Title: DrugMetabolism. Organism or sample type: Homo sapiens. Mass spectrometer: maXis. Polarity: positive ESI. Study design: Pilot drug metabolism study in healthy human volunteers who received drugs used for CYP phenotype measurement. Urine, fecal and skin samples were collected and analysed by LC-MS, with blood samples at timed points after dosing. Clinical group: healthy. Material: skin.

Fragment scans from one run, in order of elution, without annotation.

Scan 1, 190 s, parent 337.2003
337.198 <100> / 335.184 <20> / 290.098 <3>
127.071 <3> / 225.148 <2> / 335.112 <2>
176.065 <2> / 195.102 <2> / 335.143 <2>
147.083 <2> / 279.181 <2> / 153.018 <2>
271.130 <2> / 219.177 <2>

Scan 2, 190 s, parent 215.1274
151.109 <100> / 169.121 <56> / 133.097 <53>
109.095 <45> / 215.124 <23> / 123.113 <16>
127.073 <8> / 170.123 <8> / 197.116 <7>
91.050 <6> / 208.098 <6> / 107.078 <5>
194.060 <5> / 111.076 <5>

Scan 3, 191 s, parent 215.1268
133.098 <100> / 151.107 <88> / 109.097 <34>
169.116 <30> / 215.123 <26> / 179.107 <21>
107.083 <18> / 127.073 <15> / 196.138 <12>
193.079 <10> / 204.094 <10> / 154.131 <9>
193.101 <9> / 93.063 <8>

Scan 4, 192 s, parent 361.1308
329.101 <100> / 359.162 <96> / 163.073 <76>
361.132 <70> / 307.198 <54> / 179.069 <52>
181.049 <44> / 164.075 <42> / 326.210 <40>
301.126 <37> / 345.211 <37> / 203.140 <35>
215.020 <35> / 225.146 <35>

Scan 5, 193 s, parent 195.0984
195.099 <100> / 135.040 <16> / 111.076 <10>
133.100 <10> / 177.092 <9> / 149.095 <8>
171.030 <8> / 91.046 <8> / 193.124 <8>
80.049 <7> / 193.094 <7> / 89.057 <6>
137.092 <6> / 122.063 <6>

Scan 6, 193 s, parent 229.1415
229.143 <100> / 149.059 <19> / 165.127 <12>
147.115 <10> / 157.099 <10> / 211.125 <10>
186.144 <10> / 200.066 <9> / 169.121 <9>
123.112 <7> / 210.102 <7> / 202.078 <7>
99.036 <6> / 200.085 <6>

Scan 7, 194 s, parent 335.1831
335.184 <100> / 333.098 <3> / 333.167 <3>
333.212 <2> / 237.109 <2> / 333.134 <1>
279.217 <1> / 135.115 <1> / 280.229 <1>
188.132 <1> / 303.104 <1> / 149.131 <1>
233.078 <1> / 209.125 <1>

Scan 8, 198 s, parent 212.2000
149.057 <100> / 212.201 <62> / 105.030 <42>
175.145 <19> / 135.115 <17> / 99.039 <17>
133.097 <15> / 150.057 <8> / 153.127 <8>
195.131 <6> / 97.060 <6> / 141.089 <6>
115.070 <6> / 100.040 <5>

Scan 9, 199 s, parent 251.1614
251.161 <100> / 197.132 <7> / 233.154 <7>
179.080 <7> / 149.124 <7> / 172.077 <7>
236.046 <6> / 244.125 <6> / 109.063 <6>
177.040 <6> / 163.032 <5> / 199.142 <5>
204.077 <5> / 230.096 <5>

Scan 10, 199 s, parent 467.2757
467.271 <100> / 261.112 <33> / 465.240 <31>
449.260 <28> / 465.287 <24> / 464.226 <9>
251.125 <8> / 349.197 <8> / 251.150 <7>
233.075 <6> / 121.064 <6> / 451.268 <6>
464.258 <6> / 234.079 <5>

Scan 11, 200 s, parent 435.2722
435.269 <100> / 433.258 <22> / 433.223 <12>
267.115 <4> / 401.246 <4> / 319.153 <3>
397.203 <3> / 293.215 <3> / 304.188 <3>
235.094 <3> / 295.147 <3> / 308.140 <2>
415.196 <2> / 121.036 <2>

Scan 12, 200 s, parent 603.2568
365.136 <100> / 261.108 <27> / 365.194 <19>
601.323 <16> / 363.217 <13> / 363.182 <12>
367.219 <12> / 601.378 <11> / 366.141 <10>
323.149 <9> / 600.317 <9> / 133.085 <9>
367.186 <8> / 351.205 <8>

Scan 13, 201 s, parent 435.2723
435.271 <100> / 433.218 <21> / 433.253 <17>
295.148 <6> / 233.076 <5> / 319.150 <5>
419.278 <4> / 149.057 <4> / 163.076 <3>
417.259 <3> / 167.070 <3> / 215.029 <3>
377.191 <3> / 363.212 <2>

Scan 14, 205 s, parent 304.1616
295.156 <100> / 219.094 <97> / 304.160 <89>
225.094 <66> / 247.083 <61> / 233.092 <61>
166.057 <47> / 215.022 <42> / 157.050 <40>
99.075 <39> / 197.010 <39> / 286.149 <38>
245.111 <37> / 105.030 <32>

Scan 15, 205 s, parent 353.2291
353.230 <100> / 351.214 <17> / 334.167 <2>
191.109 <1> / 149.086 <1> / 139.065 <1>
172.101 <1> / 209.116 <1> / 335.212 <1>
335.178 <1> / 128.074 <1> / 175.120 <1>
193.085 <1> / 265.150 <1>

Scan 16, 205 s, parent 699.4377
369.197 <100> / 387.203 <66> / 699.441 <54>
353.228 <40> / 367.211 <30> / 697.429 <22>
354.231 <21> / 351.218 <16> / 385.186 <16>
370.230 <14> / 370.203 <14> / 388.210 <11>
89.053 <10> / 696.383 <9>

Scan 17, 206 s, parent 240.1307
163.073 <100> / 105.029 <19> / 117.087 <13>
164.076 <8>

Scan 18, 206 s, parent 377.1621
258.101 <100> / 197.079 <7> / 375.180 <5>

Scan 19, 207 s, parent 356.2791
356.279 <100> / 221.118 <18> / 123.116 <8>
235.131 <7> / 354.231 <6> / 140.142 <5>
279.162 <5> / 175.117 <4> / 321.209 <4>
95.043 <4> / 291.190 <3> / 163.108 <3>
354.263 <3> / 93.065 <3>

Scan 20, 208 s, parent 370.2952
370.298 <100> / 368.219 <14> / 163.075 <7>
123.113 <6> / 125.097 <5> / 205.122 <5>
368.254 <5> / 189.101 <4> / 213.113 <4>
171.100 <4> / 360.229 <4> / 335.182 <4>
333.211 <4> / 365.209 <3>

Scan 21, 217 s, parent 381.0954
381.095 <100> / 233.077 <27> / 335.221 <20>
379.238 <17> / 379.213 <15> / 379.171 <10>
149.062 <8> / 201.156 <8> / 240.160 <7>
209.119 <7> / 191.104 <7> / 193.084 <7>
233.053 <6> / 336.219 <5>

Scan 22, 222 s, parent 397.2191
397.220 <100> / 395.235 <93> / 395.112 <78>
395.203 <40> / 380.251 <22> / 377.271 <20>
275.161 <15> / 207.140 <15> / 290.149 <14>
314.150 <14> / 209.116 <14> / 359.255 <14>
209.153 <14> / 239.164 <13>

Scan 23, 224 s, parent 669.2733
669.272 <100> / 353.099 <26> / 337.105 <25>
609.251 <14> / 337.200 <9> / 549.229 <8>
610.258 <7> / 338.109 <6> / 353.195 <6>
354.102 <5> / 347.184 <3> / 227.141 <3>
489.211 <2> / 339.249 <2>

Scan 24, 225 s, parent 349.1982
349.199 <100> / 347.183 <29> / 181.046 <11>
149.060 <7> / 347.144 <5> / 330.194 <4>
165.057 <3> / 99.075 <3> / 177.123 <3>
334.243 <3> / 331.190 <3> / 139.105 <3>
150.066 <2> / 297.185 <2>

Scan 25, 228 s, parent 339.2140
337.105 <100> / 339.215 <86> / 337.234 <25>
337.197 <10> / 293.213 <9> / 277.215 <6>

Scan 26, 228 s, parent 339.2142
337.106 <100> / 339.215 <37> / 337.234 <21>
293.208 <15> / 295.230 <6>

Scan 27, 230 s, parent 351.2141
351.215 <100> / 349.201 <13> / 333.210 <2>
227.056 <2> / 195.095 <2> / 97.058 <2>
153.091 <2> / 287.193 <2> / 250.180 <1>
177.081 <1> / 262.228 <1> / 295.185 <1>
317.211 <1> / 131.080 <1>

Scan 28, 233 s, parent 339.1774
337.105 <100> / 339.174 <23> / 337.231 <11>
211.093 <8>

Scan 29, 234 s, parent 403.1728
403.171 <100> / 365.231 <10> / 227.120 <9>
171.093 <7> / 161.095 <6> / 348.229 <5>
401.177 <5> / 349.103 <5> / 366.231 <5>
369.190 <5> / 209.116 <5> / 213.152 <5>
233.075 <5> / 357.184 <5>

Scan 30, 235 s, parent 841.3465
841.346 <100> / 781.325 <23> / 721.304 <11>
782.332 <8> / 661.293 <3> / 539.281 <3>
783.332 <2> / 839.452 <2> / 221.132 <2>
481.222 <2> / 339.191 <2> / 479.311 <2>
837.452 <2> / 533.306 <2>
